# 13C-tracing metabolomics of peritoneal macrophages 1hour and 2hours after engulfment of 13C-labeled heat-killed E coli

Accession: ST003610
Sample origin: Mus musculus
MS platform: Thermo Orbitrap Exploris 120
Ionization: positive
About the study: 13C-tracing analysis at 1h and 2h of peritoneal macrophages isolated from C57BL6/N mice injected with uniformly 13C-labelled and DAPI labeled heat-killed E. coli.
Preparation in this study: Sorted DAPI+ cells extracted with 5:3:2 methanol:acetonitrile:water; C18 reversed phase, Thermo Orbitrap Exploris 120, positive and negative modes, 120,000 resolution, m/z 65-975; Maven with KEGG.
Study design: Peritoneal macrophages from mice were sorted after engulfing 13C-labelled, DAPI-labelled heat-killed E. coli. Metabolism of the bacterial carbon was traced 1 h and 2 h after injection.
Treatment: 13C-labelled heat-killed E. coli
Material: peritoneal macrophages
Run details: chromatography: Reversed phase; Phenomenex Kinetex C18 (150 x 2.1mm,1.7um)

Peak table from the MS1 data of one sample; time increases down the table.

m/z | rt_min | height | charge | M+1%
215.104 | 3.56 | 4.6e4 | - | -
236.187 | 3.56 | 4.5e4 | - | -
197.103 | 3.56 | 4.4e4 | - | -
164.093 | 3.56 | 4.1e4 | - | -
211.119 | 3.56 | 4.1e4 | - | -
354.895 | 3.56 | 3.9e4 | - | -
155.129 | 3.56 | 3.1e5 | - | -
179.093 | 3.56 | 2.6e5 | - | -
175.098 | 3.56 | 2.2e5 | - | -
200.093 | 3.56 | 1.2e5 | - | -
188.093 | 3.56 | 1.1e5 | - | -
235.167 | 3.56 | 9.7e4 | - | -
164.118 | 3.56 | 9.2e4 | - | -
189.113 | 3.56 | 9.0e4 | - | -
177.077 | 3.56 | 7.1e4 | - | -
174.090 | 3.56 | 6.8e4 | - | -
214.109 | 3.56 | 5.3e4 | - | -
249.182 | 3.56 | 5.0e4 | - | -
218.104 | 3.56 | 4.6e4 | - | -
243.135 | 3.56 | 4.4e4 | - | -
420.885 | 3.56 | 5.9e4 | - | -
174.077 | 3.56 | 4.3e4 | - | -
158.092 | 3.59 | 5.3e4 | - | -
856.583 | 3.59 | 7.8e4 | 1 | 51
112.520 | 3.60 | 8.7e4 | - | -
183.160 | 3.60 | 7.0e4 | - | -
180.149 | 3.60 | 4.9e4 | - | -
260.162 | 3.60 | 4.9e4 | - | -
272.162 | 3.60 | 4.1e4 | - | -
274.177 | 3.60 | 3.9e4 | - | -
261.182 | 3.60 | 3.9e4 | - | -
111.092 | 3.60 | 7.6e5 | - | -
138.103 | 3.60 | 3.9e5 | - | -
152.118 | 3.60 | 2.2e5 | - | -
854.568 | 3.60 | 1.7e5 | 1 | 68
830.567 | 3.60 | 1.6e5 | 1 | 39
778.537 | 3.60 | 1.4e5 | 1 | 43
101.108 | 3.60 | 1.2e5 | - | -
142.134 | 3.60 | 9.0e4 | - | -
127.087 | 3.60 | 8.1e4 | - | -
108.056 | 3.60 | 7.8e4 | - | -
788.557 | 3.60 | 6.7e4 | - | -
123.092 | 3.60 | 6.5e4 | - | -
144.113 | 3.60 | 5.5e4 | - | -
515.263 | 3.60 | 4.6e4 | - | -
87.092 | 3.60 | 9.0e5 | - | -
780.552 | 3.60 | 4.8e5 | 1 | 50
790.573 | 3.60 | 3.9e5 | 1 | 48
816.589 | 3.60 | 3.8e5 | 1 | 54
125.107 | 3.60 | 1.7e5 | - | -
742.573 | 3.60 | 1.1e5 | 1 | 54
754.537 | 3.60 | 9.1e4 | 1 | 43
423.252 | 3.60 | 8.4e4 | - | -
752.522 | 3.60 | 5.3e4 | - | -
504.343 | 3.60 | 4.0e4 | - | -
100.063 | 3.61 | 6.5e4 | - | -
72.044 | 3.61 | 3.9e4 | - | -
670.611 | 3.62 | 6.0e4 | - | -
137.082 | 3.62 | 1.7e5 | - | -
200.093 | 3.62 | 1.1e5 | - | -
176.106 | 3.62 | 8.4e4 | - | -
147.067 | 3.62 | 7.4e4 | - | -
124.051 | 3.62 | 7.1e4 | - | -
127.123 | 3.62 | 5.4e4 | - | -
162.090 | 3.62 | 5.0e4 | - | -
123.079 | 3.63 | 5.6e5 | - | -
122.071 | 3.63 | 5.3e5 | - | -
136.087 | 3.63 | 4.7e5 | - | -
95.061 | 3.63 | 2.6e5 | - | -
191.093 | 3.63 | 4.7e4 | - | -
689.497 | 3.63 | 5.6e4 | - | -
110.522 | 3.63 | 4.2e4 | - | -
523.379 | 3.64 | 6.5e4 | - | -
788.233 | 3.64 | 4.2e4 | - | -
121.064 | 3.64 | 8.5e4 | - | -
96.068 | 3.65 | 9.6e4 | - | -
164.043 | 3.65 | 8.8e4 | - | -
134.071 | 3.65 | 8.5e4 | - | -
165.077 | 3.65 | 8.2e4 | - | -
96.056 | 3.65 | 7.5e4 | - | -
193.108 | 3.65 | 5.8e4 | - | -
149.095 | 3.65 | 4.9e4 | - | -
243.136 | 3.65 | 4.8e4 | - | -
108.068 | 3.65 | 4.6e4 | - | -
98.080 | 3.65 | 4.3e4 | - | -
101.071 | 3.65 | 7.6e5 | - | -
101.035 | 3.65 | 5.2e5 | - | -
115.050 | 3.65 | 1.7e5 | - | -
98.072 | 3.65 | 1.7e5 | - | -
70.065 | 3.65 | 1.2e5 | - | -
120.056 | 3.65 | 1.2e5 | - | -
76.039 | 3.65 | 1.0e5 | - | -
117.066 | 3.65 | 5.7e4 | - | -
119.037 | 3.65 | 4.6e4 | - | -
143.082 | 3.65 | 3.9e4 | - | -
558.486 | 3.66 | 8.9e4 | - | -
727.466 | 3.66 | 6.1e4 | - | -
536.504 | 3.66 | 4.3e4 | - | -
706.496 | 3.67 | 9.4e4 | 1 | 33
803.544 | 3.67 | 6.1e4 | - | -
234.171 | 3.67 | 5.4e4 | - | -
391.284 | 3.67 | 1.0e6 | 1 | 22
793.528 | 3.67 | 1.6e5 | 1 | 48
149.023 | 3.67 | 5.6e4 | - | -
454.293 | 3.68 | 6.4e4 | - | -
429.240 | 3.68 | 3.9e4 | - | -
726.463 | 3.68 | 1.2e5 | - | -
76.160 | 3.68 | 8.4e4 | - | -
694.496 | 3.68 | 4.9e4 | - | -
79.029 | 3.69 | 6.1e4 | - | -
794.508 | 3.69 | 5.4e4 | - | -
73.718 | 3.69 | 5.2e4 | - | -
760.526 | 3.69 | 4.7e4 | - | -
832.241 | 3.69 | 4.0e4 | - | -
763.606 | 3.69 | 7.4e5 | 1 | 48
425.215 | 3.69 | 3.4e5 | - | -
388.342 | 3.69 | 2.3e5 | 1 | 21
434.324 | 3.69 | 1.9e5 | 1 | 31
75.609 | 3.69 | 7.5e4 | - | -
461.285 | 3.69 | 7.1e4 | - | -
326.877 | 3.69 | 4.0e5 | 1 | 12
184.889 | 3.69 | 2.4e5 | - | -
243.942 | 3.69 | 1.5e5 | - | -
588.798 | 3.69 | 7.0e4 | - | -
446.810 | 3.69 | 6.3e4 | - | -
230.894 | 3.69 | 5.7e4 | - | -
98.325 | 3.69 | 4.5e4 | - | -
790.537 | 3.70 | 4.5e5 | - | -
284.910 | 3.70 | 3.1e5 | - | -
812.519 | 3.70 | 1.8e5 | 1 | 45
473.318 | 3.70 | 1.6e5 | - | -
530.839 | 3.70 | 1.5e5 | - | -
388.851 | 3.70 | 1.4e5 | - | -
316.848 | 3.70 | 1.3e5 | - | -
495.300 | 3.70 | 1.2e5 | - | -
286.907 | 3.70 | 1.1e5 | - | -
394.864 | 3.70 | 9.3e4 | - | -
456.839 | 3.70 | 9.0e4 | - | -
107.967 | 3.70 | 8.7e4 | - | -
598.827 | 3.70 | 8.6e4 | - | -
452.823 | 3.70 | 8.5e4 | - | -
666.814 | 3.70 | 7.4e4 | - | -
524.826 | 3.70 | 7.4e4 | - | -
518.376 | 3.70 | 6.7e4 | - | -
770.509 | 3.70 | 6.6e4 | 3 | 129
541.356 | 3.70 | 5.9e4 | - | -
626.845 | 3.70 | 5.7e4 | - | -
274.881 | 3.70 | 5.1e4 | - | -
311.929 | 3.70 | 3.9e4 | - | -
116.144 | 3.70 | 8.7e5 | 1 | 7
731.492 | 3.70 | 8.1e5 | 1 | 47
686.439 | 3.70 | 7.9e5 | 1 | 25
498.901 | 3.70 | 6.0e5 | 1 | 11
566.889 | 3.70 | 3.6e5 | - | -
162.907 | 3.70 | 3.4e5 | - | -
121.966 | 3.70 | 2.7e5 | - | -
736.544 | 3.70 | 2.1e5 | 1 | 50
354.895 | 3.70 | 1.7e5 | - | -
422.882 | 3.70 | 1.7e5 | - | -
462.852 | 3.70 | 1.6e5 | - | -
141.102 | 3.70 | 1.5e5 | - | -
792.607 | 3.70 | 1.5e5 | 1 | 59
416.373 | 3.70 | 1.5e5 | 1 | 24
772.526 | 3.70 | 1.4e5 | - | -
816.552 | 3.70 | 1.3e5 | 1 | 63
702.864 | 3.70 | 1.2e5 | - | -
342.869 | 3.70 | 1.2e5 | - | -
118.123 | 3.70 | 1.0e5 | - | -
242.848 | 3.70 | 8.3e4 | - | -
798.542 | 3.70 | 8.1e4 | 1 | 41
192.138 | 3.70 | 7.2e4 | - | -
298.882 | 3.70 | 6.8e4 | - | -
893.530 | 3.70 | 6.3e4 | - | -
765.578 | 3.70 | 6.2e4 | - | -
379.917 | 3.70 | 6.1e4 | - | -
318.845 | 3.70 | 6.1e4 | - | -
447.904 | 3.70 | 5.6e4 | - | -
548.828 | 3.70 | 5.5e4 | - | -
446.888 | 3.70 | 5.5e4 | - | -
166.123 | 3.70 | 5.3e4 | - | -
888.575 | 3.70 | 4.7e4 | - | -
78.724 | 3.70 | 4.2e4 | - | -
430.914 | 3.71 | 9.9e5 | 1 | 8
176.143 | 3.71 | 8.4e5 | 1 | 12
131.162 | 3.71 | 7.0e5 | - | -
352.898 | 3.71 | 5.2e5 | - | -
420.885 | 3.71 | 4.9e5 | - | -
488.873 | 3.71 | 3.6e5 | - | -
229.137 | 3.71 | 2.6e5 | - | -
556.860 | 3.71 | 2.1e5 | - | -
320.864 | 3.71 | 2.0e5 | - | -
409.272 | 3.71 | 2.0e5 | 1 | 26
252.876 | 3.71 | 1.9e5 | - | -
634.876 | 3.71 | 1.8e5 | - | -
148.112 | 3.71 | 1.8e5 | - | -
194.118 | 3.71 | 1.8e5 | - | -
80.948 | 3.71 | 1.6e5 | - | -
624.848 | 3.71 | 1.6e5 | - | -
410.856 | 3.71 | 1.5e5 | - | -
103.956 | 3.71 | 1.1e5 | - | -
